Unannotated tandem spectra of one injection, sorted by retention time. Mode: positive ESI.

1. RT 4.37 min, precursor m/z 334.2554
productMz = { 86.097, 87.099, 95.042, 112.076, 121.098, 123.044, 124.045, 145.062, 161.097, 182.154, 206.076, 224.206, 225.213, 277.113 };
rel_int = { 489, 81, 50, 162, 48, 999, 121, 56, 48, 57, 49, 156, 55, 46 };

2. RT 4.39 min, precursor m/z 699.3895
productMz = { 156.036, 228.059, 277.140, 321.048, 347.097, 358.166, 358.669, 359.171, 365.108, 421.135, 537.303, 538.310, 539.313 };
rel_int = { 55, 48, 161, 69, 90, 429, 201, 69, 102, 86, 999, 286, 63 };

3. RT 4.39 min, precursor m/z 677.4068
productMz = { 121.101, 135.117, 147.117, 149.133, 159.117, 161.132, 163.148, 173.133, 243.213, 261.222, 262.226, 279.233, 335.259, 353.270 };
rel_int = { 110, 132, 89, 140, 86, 90, 97, 121, 233, 999, 187, 86, 260, 165 };

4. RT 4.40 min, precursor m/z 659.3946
productMz = { 95.085, 97.028, 101.024, 107.084, 109.028, 121.100, 127.039, 135.115, 147.118, 149.136, 201.074, 261.224, 335.259, 336.265 };
rel_int = { 83, 255, 91, 79, 93, 89, 146, 86, 89, 112, 96, 232, 999, 254 };

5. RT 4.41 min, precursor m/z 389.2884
productMz = { 133.101, 145.101, 147.117, 159.118, 161.133, 197.134, 199.148, 211.149, 213.165, 307.244, 325.254, 326.258, 335.240, 353.248 };
rel_int = { 172, 428, 843, 239, 157, 247, 348, 235, 400, 280, 999, 257, 243, 223 };

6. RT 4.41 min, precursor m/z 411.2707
productMz = { 91.055, 109.096, 123.113, 153.080, 167.092, 187.112, 197.137, 205.203, 239.183, 269.186, 318.292, 337.251, 348.324, 350.307 };
rel_int = { 534, 510, 559, 435, 999, 484, 599, 449, 465, 440, 904, 484, 584, 519 };

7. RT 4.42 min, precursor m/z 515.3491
productMz = { 133.101, 135.117, 159.116, 229.190, 261.228, 262.230, 309.194, 333.231, 351.254, 445.234, 497.324, 498.326, 499.343, 513.351 };
rel_int = { 176, 225, 218, 176, 439, 171, 173, 268, 479, 374, 999, 335, 207, 182 };

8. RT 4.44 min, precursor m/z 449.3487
productMz = { 107.088, 121.100, 135.119, 157.100, 159.119, 189.163, 251.180, 281.228, 287.203, 299.238, 305.213, 306.211, 317.250, 413.300 };
rel_int = { 147, 154, 324, 158, 138, 760, 148, 181, 241, 270, 999, 259, 543, 152 };

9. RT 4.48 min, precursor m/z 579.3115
productMz = { 109.101, 121.101, 135.117, 147.116, 149.133, 159.118, 163.148, 173.133, 187.150, 243.212, 261.222, 262.225, 335.258, 353.269 };
rel_int = { 67, 73, 103, 65, 109, 66, 105, 104, 70, 323, 999, 189, 140, 192 };

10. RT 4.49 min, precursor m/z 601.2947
productMz = { 115.037, 149.027, 212.982, 230.993, 249.006, 341.049, 375.252, 376.254, 503.291, 582.349 };
rel_int = { 40, 41, 31, 63, 138, 78, 999, 257, 33, 35 };

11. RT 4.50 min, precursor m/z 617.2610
productMz = { 201.009, 246.961, 264.971, 282.981, 300.991, 301.991, 317.180, 335.193, 375.025, 391.218, 455.982, 475.995, 478.000, 540.003 };
rel_int = { 273, 170, 290, 539, 999, 134, 543, 631, 175, 136, 179, 150, 132, 254 };

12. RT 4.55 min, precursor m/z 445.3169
productMz = { 109.063, 165.128, 173.096, 227.145, 245.155, 265.160, 283.170, 301.181, 311.203, 331.229, 391.266, 409.276, 427.286, 428.289 };
rel_int = { 221, 240, 287, 297, 225, 274, 236, 293, 223, 311, 248, 479, 999, 278 };

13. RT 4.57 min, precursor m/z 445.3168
productMz = { 109.064, 165.128, 173.097, 181.122, 227.145, 245.154, 265.161, 283.171, 301.182, 331.226, 391.265, 409.275, 427.285, 428.288 };
rel_int = { 246, 215, 344, 227, 322, 211, 306, 226, 289, 289, 222, 574, 999, 341 };

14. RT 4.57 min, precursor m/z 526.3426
productMz = { 145.101, 149.133, 159.117, 161.133, 199.149, 201.165, 213.165, 215.180, 227.181, 309.259, 310.263, 337.254, 355.265, 356.265 };
rel_int = { 352, 187, 96, 81, 140, 129, 135, 174, 93, 999, 308, 256, 346, 112 };

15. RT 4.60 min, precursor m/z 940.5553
productMz = { 129.097, 130.062, 155.069, 187.108, 188.110, 200.139, 209.092, 242.187, 298.140, 299.136, 316.153, 589.305, 592.258, 646.362 };
rel_int = { 47, 44, 38, 999, 71, 44, 107, 46, 109, 39, 40, 41, 38, 42 };

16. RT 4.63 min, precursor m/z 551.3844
productMz = { 121.087, 136.113, 137.117, 180.103, 181.106, 219.215, 237.221, 259.181, 260.185, 301.192, 305.189, 426.278, 549.306, 549.425 };
rel_int = { 30, 526, 33, 999, 163, 55, 38, 418, 98, 37, 43, 83, 34, 63 };

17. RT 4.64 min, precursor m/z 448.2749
productMz = { 119.086, 131.086, 132.011, 145.099, 147.119, 159.118, 171.118, 173.135, 189.165, 287.203, 342.229, 388.229, 402.248, 413.307 };
rel_int = { 247, 296, 999, 342, 189, 275, 166, 163, 202, 285, 170, 275, 204, 534 };

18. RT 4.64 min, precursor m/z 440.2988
productMz = { 95.088, 107.084, 109.097, 119.086, 123.117, 137.127, 151.072, 189.159, 243.234, 268.269, 299.260, 300.262, 339.222, 437.292 };
rel_int = { 91, 61, 80, 60, 70, 42, 41, 92, 136, 75, 999, 155, 80, 45 };

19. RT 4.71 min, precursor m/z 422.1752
productMz = { 201.082, 242.110, 256.125, 257.133, 270.141, 271.145, 284.158, 285.161, 300.119, 328.147, 342.162, 343.166, 344.180 };
rel_int = { 53, 61, 97, 42, 999, 174, 257, 39, 34, 42, 87, 45, 111 };

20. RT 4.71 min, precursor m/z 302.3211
productMz = { 81.034, 83.086, 102.092, 106.086, 153.021, 236.898, 240.269, 258.282, 284.297 };
rel_int = { 165, 139, 328, 357, 174, 159, 197, 168, 999 };

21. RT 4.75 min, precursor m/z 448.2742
productMz = { 86.005, 91.054, 116.070, 119.086, 131.085, 132.011, 145.098, 146.027, 159.116, 185.134, 192.032, 342.226, 388.229, 402.248 };
rel_int = { 97, 136, 139, 133, 113, 999, 98, 157, 90, 83, 163, 106, 261, 203 };

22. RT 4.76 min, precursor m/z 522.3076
productMz = { 104.106, 107.086, 109.099, 133.100, 135.113, 141.068, 165.092, 173.019, 184.075, 185.073, 264.267, 337.276, 338.279, 350.275 };
rel_int = { 53, 91, 77, 73, 63, 89, 69, 120, 339, 58, 88, 999, 183, 68 };

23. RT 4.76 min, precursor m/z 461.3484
productMz = { 144.042, 149.096, 151.074, 152.075, 177.079, 191.108, 195.116, 205.123, 253.193, 264.138, 271.203, 299.261, 396.312, 425.306 };
rel_int = { 73, 198, 517, 65, 65, 999, 62, 84, 67, 74, 101, 79, 69, 60 };

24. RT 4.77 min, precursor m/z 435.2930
productMz = { 93.065, 147.118, 149.136, 157.100, 161.131, 295.158, 309.174, 333.246, 334.237, 357.244, 375.255, 383.340, 413.238, 431.252 };
rel_int = { 181, 260, 291, 163, 434, 468, 141, 999, 198, 730, 250, 149, 193, 150 };

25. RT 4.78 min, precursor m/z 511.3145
productMz = { 107.084, 144.082, 151.076, 175.110, 177.087, 184.075, 205.115, 322.313, 385.352, 387.284, 413.247, 431.242, 432.257, 449.262 };
rel_int = { 277, 263, 861, 211, 277, 999, 221, 766, 393, 223, 233, 338, 277, 580 };

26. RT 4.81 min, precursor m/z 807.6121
productMz = { 357.281, 415.283, 416.287, 417.289, 433.294, 434.297 };
rel_int = { 77, 999, 266, 41, 121, 33 };

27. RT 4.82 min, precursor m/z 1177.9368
productMz = { 339.271, 357.280, 358.284, 359.287, 375.291, 376.294, 785.593, 786.597 };
rel_int = { 62, 999, 259, 31, 138, 35, 70, 34 };

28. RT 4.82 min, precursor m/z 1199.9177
productMz = { 415.284, 416.287, 417.289, 433.295, 434.299, 807.577, 808.580 };
rel_int = { 999, 255, 32, 119, 33, 104, 51 };

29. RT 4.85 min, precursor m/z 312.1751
productMz = { 103.054, 112.074, 131.049, 141.070, 142.073, 161.060, 169.065, 170.068, 197.061, 198.064, 199.077, 200.078, 227.071, 228.074 };
rel_int = { 57, 48, 121, 829, 75, 46, 999, 138, 251, 48, 234, 34, 460, 47 };

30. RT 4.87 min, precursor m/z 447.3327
productMz = { 133.101, 159.118, 171.117, 173.132, 187.148, 255.212, 279.209, 297.222, 315.233, 316.238, 333.245, 411.293, 412.296, 429.299 };
rel_int = { 350, 247, 231, 493, 631, 205, 366, 396, 999, 319, 198, 757, 250, 601 };

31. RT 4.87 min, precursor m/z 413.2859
productMz = { 119.086, 121.099, 147.117, 161.133, 171.120, 185.134, 213.163, 215.178, 227.182, 253.195, 337.241, 353.185, 355.264, 356.266 };
rel_int = { 457, 338, 630, 313, 330, 463, 361, 526, 330, 336, 371, 325, 999, 298 };

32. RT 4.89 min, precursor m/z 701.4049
productMz = { 205.131, 209.160, 278.151, 347.095, 359.180, 365.105, 377.238, 421.094, 421.138, 453.191, 539.325, 540.325, 541.341, 644.007 };
rel_int = { 48, 47, 53, 94, 70, 106, 70, 54, 164, 64, 999, 175, 67, 56 };

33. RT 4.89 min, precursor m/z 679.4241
productMz = { 109.101, 123.118, 135.117, 137.131, 147.116, 149.130, 163.147, 175.148, 245.229, 246.231, 263.239, 264.243, 337.276, 338.281 };
rel_int = { 136, 113, 98, 99, 96, 96, 90, 117, 653, 139, 999, 210, 554, 196 };

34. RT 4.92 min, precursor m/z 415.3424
productMz = { 131.085, 143.085, 145.102, 147.119, 159.117, 199.149, 213.165, 227.178, 253.192, 255.215, 289.219, 303.232, 397.313, 398.314 };
rel_int = { 217, 189, 406, 255, 417, 285, 319, 287, 208, 204, 235, 185, 999, 347 };

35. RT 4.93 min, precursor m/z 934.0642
productMz = { 129.102, 171.110, 187.109, 209.093, 242.190, 274.088, 371.141, 456.227, 484.222, 485.223, 499.296, 597.310, 598.317, 826.419 };
rel_int = { 181, 120, 999, 151, 118, 191, 652, 226, 798, 158, 129, 418, 208, 121 };

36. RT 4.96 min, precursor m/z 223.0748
productMz = { 109.104, 151.031, 155.973, 169.036, 172.994, 191.002, 207.034, 208.037, 209.013, 210.014, 212.997 };
rel_int = { 77, 72, 83, 367, 72, 534, 448, 137, 999, 161, 79 };

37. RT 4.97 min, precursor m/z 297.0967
productMz = { 225.045, 226.044, 227.023, 228.999, 248.988, 265.021, 266.023, 267.000, 267.998, 268.995, 281.055, 283.033, 284.035, 285.028 };
rel_int = { 464, 77, 101, 59, 104, 173, 72, 722, 125, 108, 197, 999, 210, 150 };

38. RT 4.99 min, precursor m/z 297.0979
productMz = { 225.043, 226.043, 227.023, 229.007, 248.990, 265.022, 267.000, 268.001, 268.997, 281.060, 282.054, 283.033, 284.032, 285.033 };
rel_int = { 594, 114, 105, 113, 90, 297, 800, 259, 100, 198, 107, 999, 406, 326 };

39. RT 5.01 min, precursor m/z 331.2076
productMz = { 173.060, 191.106, 197.096, 203.108, 205.123, 215.108, 216.111, 217.125, 225.128, 229.122, 243.138, 267.176, 285.185, 286.191 };
rel_int = { 235, 265, 245, 131, 120, 999, 206, 134, 287, 165, 313, 353, 460, 119 };

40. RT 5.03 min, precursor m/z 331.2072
productMz = { 173.060, 191.107, 197.097, 203.107, 205.124, 215.108, 216.112, 217.123, 225.129, 229.124, 243.139, 267.176, 285.187, 286.192 };
rel_int = { 214, 272, 248, 115, 109, 999, 158, 108, 285, 175, 254, 317, 459, 87 };

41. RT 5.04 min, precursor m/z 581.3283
productMz = { 95.087, 109.099, 123.116, 135.115, 147.116, 161.132, 163.148, 175.147, 188.069, 245.227, 246.230, 263.237, 264.242, 337.275 };
rel_int = { 135, 128, 141, 119, 97, 103, 158, 140, 144, 613, 97, 999, 195, 409 };

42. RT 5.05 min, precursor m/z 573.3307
productMz = { 98.984, 155.010, 173.020, 239.237, 261.037, 313.275, 314.278, 335.074 };
rel_int = { 36, 132, 36, 39, 36, 999, 197, 30 };

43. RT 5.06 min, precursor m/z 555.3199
productMz = { 95.087, 98.983, 109.102, 123.118, 155.011, 221.226, 239.235, 240.250, 313.274, 314.279, 317.066, 393.242 };
rel_int = { 59, 112, 81, 35, 999, 32, 100, 48, 274, 44, 82, 46 };

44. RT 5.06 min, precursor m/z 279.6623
productMz = { 86.095, 104.107, 124.999, 149.012, 162.945, 165.004, 172.953, 181.023, 184.074, 185.078, 190.963, 198.971, 216.981, 240.099 };
rel_int = { 120, 176, 284, 121, 115, 145, 109, 161, 999, 106, 382, 199, 434, 241 };

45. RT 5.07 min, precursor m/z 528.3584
productMz = { 135.117, 149.133, 159.118, 161.132, 201.164, 211.149, 215.180, 229.162, 236.093, 321.259, 339.269, 340.274, 492.312, 493.316 };
rel_int = { 130, 122, 125, 116, 183, 143, 240, 214, 400, 331, 586, 129, 999, 327 };

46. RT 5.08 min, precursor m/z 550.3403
productMz = { 159.121, 184.066, 301.190, 397.270, 492.316, 506.324, 520.347, 530.269, 532.215, 532.306, 533.248, 533.308, 534.314, 548.264 };
rel_int = { 55, 63, 50, 59, 122, 60, 62, 58, 61, 999, 51, 502, 110, 74 };

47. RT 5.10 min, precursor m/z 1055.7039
productMz = { 184.074, 236.094, 339.269, 340.268, 492.313, 493.252, 493.316, 494.312, 510.324, 511.329, 528.333, 529.334 };
rel_int = { 39, 36, 94, 38, 999, 31, 343, 58, 311, 119, 192, 48 };

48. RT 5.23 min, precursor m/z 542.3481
productMz = { 104.107, 146.982, 184.075, 337.275, 338.281, 439.225, 483.250, 484.254, 485.255 };
rel_int = { 307, 221, 109, 136, 30, 41, 999, 307, 51 };

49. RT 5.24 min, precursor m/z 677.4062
productMz = { 104.113, 184.076, 275.262, 308.224, 315.034, 325.039, 342.274, 347.096, 365.103, 483.253, 515.320, 516.328, 517.331, 521.341 };
rel_int = { 84, 130, 80, 80, 88, 105, 87, 97, 181, 170, 999, 279, 225, 117 };

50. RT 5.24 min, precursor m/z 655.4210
productMz = { 95.084, 109.102, 221.227, 239.238, 240.241, 257.248, 258.250, 313.275, 314.277, 331.285 };
rel_int = { 43, 82, 63, 598, 165, 74, 37, 999, 278, 96 };

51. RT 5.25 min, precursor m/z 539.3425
productMz = { 104.107, 146.982, 184.074, 240.103, 337.207, 337.276, 439.225, 473.201, 483.250, 484.256, 502.333 };
rel_int = { 323, 201, 74, 39, 65, 172, 34, 76, 999, 80, 93 };

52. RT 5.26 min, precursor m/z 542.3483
productMz = { 86.096, 104.107, 124.999, 146.982, 184.074, 185.077, 258.112, 337.275, 483.250, 484.253, 485.253, 526.332 };
rel_int = { 39, 347, 52, 181, 999, 46, 35, 126, 869, 216, 31, 39 };

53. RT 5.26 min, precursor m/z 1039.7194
productMz = { 104.107, 184.074, 502.332, 520.342, 521.346, 522.348 };
rel_int = { 134, 279, 57, 999, 260, 46 };

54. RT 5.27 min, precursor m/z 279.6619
productMz = { 104.107, 125.000, 131.001, 136.930, 149.013, 154.942, 162.946, 172.952, 184.074, 185.074, 190.964, 198.968, 216.980, 228.979 };
rel_int = { 508, 296, 127, 156, 211, 241, 145, 159, 999, 135, 609, 221, 633, 147 };

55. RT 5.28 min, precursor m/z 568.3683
productMz = { 86.098, 104.107, 125.000, 146.981, 184.074, 185.077, 507.250, 508.254 };
rel_int = { 30, 250, 58, 107, 999, 52, 308, 120 };

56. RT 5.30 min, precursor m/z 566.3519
productMz = { 86.095, 104.107, 105.111, 125.000, 146.982, 184.074, 185.076, 361.275, 383.254, 507.249, 508.251, 509.255 };
rel_int = { 67, 420, 62, 71, 225, 999, 70, 53, 36, 760, 191, 41 };

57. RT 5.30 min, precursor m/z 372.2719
productMz = { 85.016, 123.044, 131.049, 133.066, 137.023, 149.061, 163.070, 169.060, 171.078, 173.055, 175.077, 177.090, 247.937, 250.219 };
rel_int = { 124, 999, 111, 98, 142, 228, 80, 99, 80, 87, 73, 102, 109, 85 };

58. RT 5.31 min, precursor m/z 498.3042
productMz = { 98.981, 144.080, 155.012, 173.023, 184.074, 239.242, 257.254, 313.275, 314.276, 325.278, 326.271, 327.270, 336.294, 337.277 };
rel_int = { 136, 82, 107, 130, 302, 63, 39, 999, 267, 41, 154, 52, 45, 80 };

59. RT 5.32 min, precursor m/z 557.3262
productMz = { 95.086, 109.029, 109.101, 123.114, 137.131, 191.002, 221.227, 239.239, 240.240, 257.249, 258.256, 313.276, 314.278, 315.283 };
rel_int = { 77, 42, 91, 40, 51, 44, 68, 582, 84, 186, 42, 999, 181, 32 };

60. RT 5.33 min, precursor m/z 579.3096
productMz = { 149.023, 155.011, 230.993, 249.007, 341.051, 353.269, 354.270, 355.279, 481.322 };
rel_int = { 50, 43, 122, 154, 76, 999, 210, 43, 31 };

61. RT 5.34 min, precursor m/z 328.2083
productMz = { 103.054, 104.058, 108.056, 111.045, 121.103, 131.049, 132.046, 152.107, 161.062, 162.068, 167.128, 229.122, 311.208 };
rel_int = { 539, 65, 48, 50, 46, 999, 72, 162, 198, 67, 73, 47, 51 };

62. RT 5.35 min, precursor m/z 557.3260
productMz = { 95.085, 109.101, 123.117, 191.003, 221.227, 239.238, 240.242, 257.248, 313.275, 314.279 };
rel_int = { 112, 97, 52, 46, 47, 553, 97, 154, 999, 215 };

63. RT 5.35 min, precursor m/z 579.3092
productMz = { 115.037, 212.983, 230.996, 249.003, 341.050, 353.268, 354.271, 395.273, 445.292 };
rel_int = { 39, 56, 99, 158, 58, 999, 211, 35, 30 };

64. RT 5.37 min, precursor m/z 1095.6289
productMz = { 191.002, 209.014, 239.238, 240.242, 257.245, 313.276, 537.307, 538.309, 539.292, 540.293, 541.292 };
rel_int = { 52, 42, 273, 46, 38, 128, 288, 91, 999, 228, 65 };

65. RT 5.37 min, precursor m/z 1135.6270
productMz = { 230.994, 249.005, 341.054, 353.269, 354.271, 539.289, 579.283, 580.286, 581.286 };
rel_int = { 37, 48, 63, 873, 178, 56, 999, 268, 84 };

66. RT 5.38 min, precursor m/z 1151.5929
productMz = { 577.239, 595.247, 596.253, 597.255, 598.249, 613.260, 614.257, 925.510 };
rel_int = { 33, 999, 276, 81, 38, 171, 60, 40 };

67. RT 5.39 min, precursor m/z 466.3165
productMz = { 93.069, 98.984, 104.109, 133.094, 149.132, 151.077, 177.164, 184.075, 191.106, 192.110, 231.143, 294.279, 325.274, 326.280 };
rel_int = { 72, 93, 62, 64, 76, 144, 75, 68, 161, 115, 57, 170, 999, 142 };

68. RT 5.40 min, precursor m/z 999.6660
productMz = { 187.150, 189.165, 191.180, 201.166, 203.182, 235.134, 391.299, 419.294, 435.290, 437.308, 438.309, 453.301, 455.316, 481.300 };
rel_int = { 521, 295, 290, 649, 341, 928, 403, 252, 290, 999, 339, 234, 312, 418 };

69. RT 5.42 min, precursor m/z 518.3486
productMz = { 86.097, 104.108, 124.999, 146.981, 184.074, 240.103, 257.250, 313.274, 314.278, 337.274, 459.250, 460.250 };
rel_int = { 34, 124, 62, 426, 999, 34, 39, 492, 66, 30, 249, 59 };

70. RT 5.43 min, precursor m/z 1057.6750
productMz = { 104.107, 184.074, 185.079, 186.077, 313.278, 459.248, 496.334, 497.344, 501.351, 518.318, 519.323, 520.340, 595.250, 601.261 };
rel_int = { 39, 999, 83, 44, 51, 35, 127, 85, 75, 104, 48, 39, 83, 84 };

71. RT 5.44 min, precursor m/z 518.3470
productMz = { 86.095, 104.107, 125.000, 146.982, 184.075, 185.074, 257.248, 258.112, 313.275, 314.278, 459.250, 460.251, 502.332 };
rel_int = { 33, 133, 46, 456, 999, 32, 45, 44, 530, 123, 260, 48, 36 };

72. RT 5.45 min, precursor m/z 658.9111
productMz = { 143.090, 145.102, 151.113, 161.132, 184.075, 255.209, 273.221, 313.274, 314.273, 416.359, 417.356, 479.147, 601.266, 650.385 };
rel_int = { 225, 235, 317, 355, 551, 539, 333, 388, 251, 999, 641, 272, 400, 229 };

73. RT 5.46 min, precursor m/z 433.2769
productMz = { 95.088, 97.106, 125.025, 133.101, 145.103, 161.134, 165.091, 184.075, 255.213, 257.232, 331.224, 332.232, 355.228, 373.232 };
rel_int = { 350, 375, 408, 624, 451, 375, 483, 426, 999, 462, 877, 491, 884, 487 };

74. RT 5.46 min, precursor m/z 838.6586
productMz = { 104.104, 114.093, 147.116, 159.120, 161.133, 184.073, 255.211, 256.215, 257.223, 433.260, 695.486, 820.605, 821.609, 822.635 };
rel_int = { 124, 117, 209, 115, 227, 116, 999, 191, 113, 113, 120, 331, 153, 115 };

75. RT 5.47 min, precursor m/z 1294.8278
productMz = { 104.105, 145.050, 155.073, 184.077, 205.105, 255.212, 261.219, 398.345, 405.270, 416.354, 423.273, 496.347, 518.320, 677.404 };
rel_int = { 434, 242, 468, 210, 169, 406, 427, 199, 180, 999, 169, 176, 313, 175 };

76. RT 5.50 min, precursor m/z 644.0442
productMz = { 135.078, 184.074, 203.054, 315.196, 321.211, 337.211, 338.206, 347.200, 465.370, 466.367, 513.145, 602.009, 622.030 };
rel_int = { 49, 82, 999, 51, 46, 67, 72, 46, 305, 90, 47, 66, 50 };

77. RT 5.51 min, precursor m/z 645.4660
productMz = { 98.976, 129.103, 203.054, 204.061, 321.171, 321.232, 337.207, 339.244, 349.233, 350.242, 365.195, 465.376, 466.368, 622.030 };
rel_int = { 94, 62, 999, 67, 87, 94, 136, 76, 126, 83, 86, 505, 168, 71 };

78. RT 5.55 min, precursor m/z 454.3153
productMz = { 155.010, 282.280, 283.285, 313.275, 314.279 };
rel_int = { 30, 186, 40, 999, 190 };

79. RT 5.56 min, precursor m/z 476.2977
productMz = { 120.969, 137.097, 165.092, 195.005, 228.981, 308.948, 313.276, 314.279, 353.270, 415.222, 433.234, 434.239, 449.198, 467.212 };
rel_int = { 89, 55, 368, 124, 63, 63, 535, 97, 83, 166, 999, 199, 69, 57 };

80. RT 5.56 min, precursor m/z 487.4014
productMz = { 81.034, 86.095, 109.093, 111.119, 149.100, 155.011, 184.071, 196.064, 228.988, 257.141, 275.140, 313.278, 314.281, 449.203 };
rel_int = { 86, 87, 100, 86, 177, 133, 141, 226, 104, 90, 109, 999, 287, 112 };

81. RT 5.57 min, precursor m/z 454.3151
productMz = { 155.011, 282.280, 283.284, 313.275, 314.279 };
rel_int = { 40, 198, 39, 999, 198 };

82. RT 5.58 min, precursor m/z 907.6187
productMz = { 155.011, 216.064, 282.280, 313.275, 314.278, 393.242, 436.285, 437.286, 454.296, 455.297 };
rel_int = { 38, 53, 54, 999, 200, 75, 237, 51, 580, 132 };

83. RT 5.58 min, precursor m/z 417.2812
productMz = { 95.087, 105.069, 109.103, 113.060, 188.928, 213.957, 214.960, 215.144, 215.956, 226.940, 269.982, 281.125, 315.233, 324.148 };
rel_int = { 304, 244, 253, 284, 218, 761, 213, 209, 286, 333, 233, 266, 999, 237 };

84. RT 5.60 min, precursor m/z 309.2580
productMz = { 79.053, 91.053, 93.070, 95.085, 96.089, 97.065, 105.071, 107.086, 108.090, 109.101, 119.083, 121.100, 135.119, 149.131 };
rel_int = { 272, 889, 954, 999, 148, 122, 780, 613, 127, 634, 122, 398, 344, 104 };

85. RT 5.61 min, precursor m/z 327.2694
productMz = { 81.069, 91.053, 93.070, 94.074, 95.085, 96.089, 105.069, 107.085, 108.091, 109.100, 119.086, 121.101, 135.043, 135.118 };
rel_int = { 274, 745, 607, 158, 999, 171, 498, 819, 152, 614, 196, 308, 140, 278 };

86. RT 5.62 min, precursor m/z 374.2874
productMz = { 107.048, 109.101, 123.044, 124.048, 131.052, 135.118, 137.060, 145.103, 149.060, 157.067, 163.077, 175.077, 177.092, 301.184 };
rel_int = { 43, 38, 999, 62, 44, 39, 32, 34, 128, 34, 144, 36, 49, 63 };

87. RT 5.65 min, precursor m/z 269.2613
productMz = { 95.084, 104.105, 107.086, 112.992, 131.001, 136.933, 162.948, 172.953, 180.960, 184.075, 190.965, 198.969, 216.979, 228.981 };
rel_int = { 160, 506, 201, 246, 171, 184, 163, 420, 190, 999, 753, 287, 538, 197 };

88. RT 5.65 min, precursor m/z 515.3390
productMz = { 104.107, 146.982, 184.074, 216.980, 313.276, 415.222, 459.250, 460.253, 478.330 };
rel_int = { 306, 156, 44, 41, 256, 30, 999, 62, 81 };

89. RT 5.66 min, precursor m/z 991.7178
productMz = { 104.107, 184.074, 478.332, 496.342, 497.346, 498.349 };
rel_int = { 86, 190, 52, 999, 251, 40 };

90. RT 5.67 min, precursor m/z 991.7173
productMz = { 104.107, 184.074, 478.332, 496.342, 497.345, 498.348 };
rel_int = { 110, 240, 54, 999, 245, 39 };

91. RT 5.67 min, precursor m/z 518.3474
productMz = { 104.107, 146.982, 184.073, 313.275, 314.279, 459.249, 460.254, 461.256, 478.331 };
rel_int = { 311, 215, 31, 244, 52, 999, 234, 31, 33 };

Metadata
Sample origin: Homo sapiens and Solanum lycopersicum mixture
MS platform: maXis
Extract: 70/30 methanol/water, SPE Oasis HLB
Material: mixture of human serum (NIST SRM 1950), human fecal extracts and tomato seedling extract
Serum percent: 25
Dataset: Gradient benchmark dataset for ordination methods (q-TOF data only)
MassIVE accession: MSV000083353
